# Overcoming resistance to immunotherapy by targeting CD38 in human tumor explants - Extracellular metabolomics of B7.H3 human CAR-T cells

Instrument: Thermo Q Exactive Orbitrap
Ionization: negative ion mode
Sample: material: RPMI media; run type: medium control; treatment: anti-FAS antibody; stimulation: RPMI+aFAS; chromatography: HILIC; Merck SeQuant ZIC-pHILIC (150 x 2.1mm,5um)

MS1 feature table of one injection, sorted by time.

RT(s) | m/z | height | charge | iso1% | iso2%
287 | 321.081 | 2.2e5 | - | - | -
289 | 164.063 | 1.1e6 | - | - | -
289 | 312.108 | 5.0e5 | - | - | -
289 | 83.014 | 4.8e5 | - | - | -
289 | 157.087 | 4.5e5 | - | - | -
289 | 258.076 | 4.4e5 | - | - | -
289 | 84.009 | 3.5e5 | - | - | -
289 | 76.779 | 3.3e5 | - | - | -
289 | 244.099 | 3.1e5 | - | - | -
289 | 219.051 | 3.1e5 | - | - | -
289 | 356.029 | 2.3e5 | - | - | -
290 | 573.140 | 1.1e6 | 1 | 27 | -
290 | 322.077 | 8.4e5 | - | - | -
290 | 287.041 | 7.1e5 | - | - | -
290 | 233.093 | 5.3e5 | - | - | -
290 | 706.214 | 4.9e5 | - | - | -
290 | 228.116 | 3.9e5 | - | - | -
290 | 277.056 | 3.6e5 | - | - | -
290 | 281.099 | 3.4e5 | - | - | -
290 | 149.994 | 3.1e5 | - | - | -
290 | 261.042 | 3.0e5 | - | - | -
290 | 175.061 | 2.9e5 | - | - | -
290 | 271.046 | 2.2e5 | - | - | -
291 | 307.093 | 1.2e6 | - | - | -
291 | 570.213 | 1.2e6 | 1 | 38 | -
291 | 546.154 | 9.0e5 | 1 | 41 | -
291 | 117.055 | 6.5e5 | - | - | -
291 | 312.094 | 3.7e5 | - | - | -
291 | 146.082 | 3.5e5 | - | - | -
291 | 199.025 | 3.4e5 | - | - | -
291 | 414.098 | 3.3e5 | - | - | -
291 | 174.056 | 2.2e5 | - | - | -
292 | 204.064 | 8.6e5 | - | - | -
292 | 639.151 | 8.3e5 | - | - | -
292 | 156.075 | 5.3e5 | - | - | -
292 | 659.223 | 4.5e5 | 1 | 43 | -
292 | 150.056 | 4.5e5 | - | - | -
292 | 306.058 | 3.9e5 | - | - | -
292 | 187.109 | 3.6e5 | - | - | -
292 | 78.137 | 3.1e5 | - | - | -
292 | 279.039 | 2.2e5 | - | - | -
292 | 294.993 | 2.2e5 | - | - | -
293 | 307.130 | 1.3e6 | - | - | -
293 | 265.075 | 9.1e5 | - | - | -
293 | 274.128 | 7.8e5 | - | - | -
293 | 408.141 | 6.7e5 | 1 | 25 | -
293 | 258.007 | 5.8e5 | - | - | -
293 | 393.112 | 4.1e5 | - | - | -
293 | 311.113 | 2.1e5 | - | - | -
294 | 164.079 | 1.5e6 | - | - | -
294 | 164.066 | 1.2e6 | - | - | -
294 | 307.097 | 8.6e5 | - | - | -
294 | 165.069 | 7.4e5 | - | - | -
294 | 132.057 | 7.0e5 | - | - | -
294 | 121.052 | 5.9e5 | - | - | -
294 | 265.044 | 5.4e5 | - | - | -
294 | 458.150 | 4.8e5 | - | - | -
294 | 163.062 | 4.8e5 | - | - | -
294 | 253.075 | 3.9e5 | - | - | -
294 | 310.120 | 2.5e5 | - | - | -
294 | 189.077 | 2.1e5 | - | - | -
295 | 595.171 | 2.0e6 | 1 | 28 | -
295 | 173.095 | 1.4e6 | - | - | -
295 | 192.066 | 4.1e5 | - | - | -
295 | 353.097 | 3.6e5 | - | - | -
295 | 119.035 | 2.7e5 | - | - | -
295 | 78.136 | 2.7e5 | - | - | -
295 | 465.100 | 2.6e5 | - | - | -
295 | 306.969 | 2.1e5 | - | - | -
297 | 197.009 | 6.3e5 | - | - | -
297 | 324.110 | 2.5e5 | - | - | -
298 | 258.061 | 2.3e6 | 1 | 11 | -
298 | 307.127 | 9.8e5 | - | - | -
298 | 410.087 | 6.2e5 | 1 | 18 | -
298 | 173.009 | 5.4e5 | - | - | -
298 | 323.139 | 3.0e5 | - | - | -
298 | 281.150 | 2.5e5 | - | - | -
298 | 164.086 | 2.2e5 | - | - | -
299 | 128.054 | 2.2e5 | - | - | -
300 | 95.980 | 1.3e6 | - | - | -
300 | 266.118 | 4.8e5 | 1 | 26 | -
300 | 162.056 | 3.7e5 | - | - | -
301 | 245.077 | 1.6e6 | 1 | 10 | -
302 | 188.986 | 1.2e6 | - | - | -
302 | 182.054 | 5.1e5 | - | - | -
302 | 525.066 | 4.9e5 | - | - | -
302 | 208.061 | 3.7e5 | - | - | -
302 | 317.051 | 3.1e5 | - | - | -
302 | 190.018 | 2.7e5 | - | - | -
302 | 168.022 | 2.1e5 | - | - | -
305 | 141.019 | 4.2e5 | - | - | -
305 | 244.119 | 3.4e5 | - | - | -
305 | 459.165 | 2.4e5 | - | - | -
306 | 176.071 | 1.1e6 | - | - | -
306 | 644.251 | 8.5e5 | 1 | 38 | -
306 | 241.035 | 5.8e5 | - | - | -
306 | 171.030 | 4.0e5 | - | - | -
306 | 153.019 | 2.6e5 | - | - | -
306 | 147.066 | 2.3e5 | - | - | -
306 | 330.063 | 2.3e5 | - | - | -
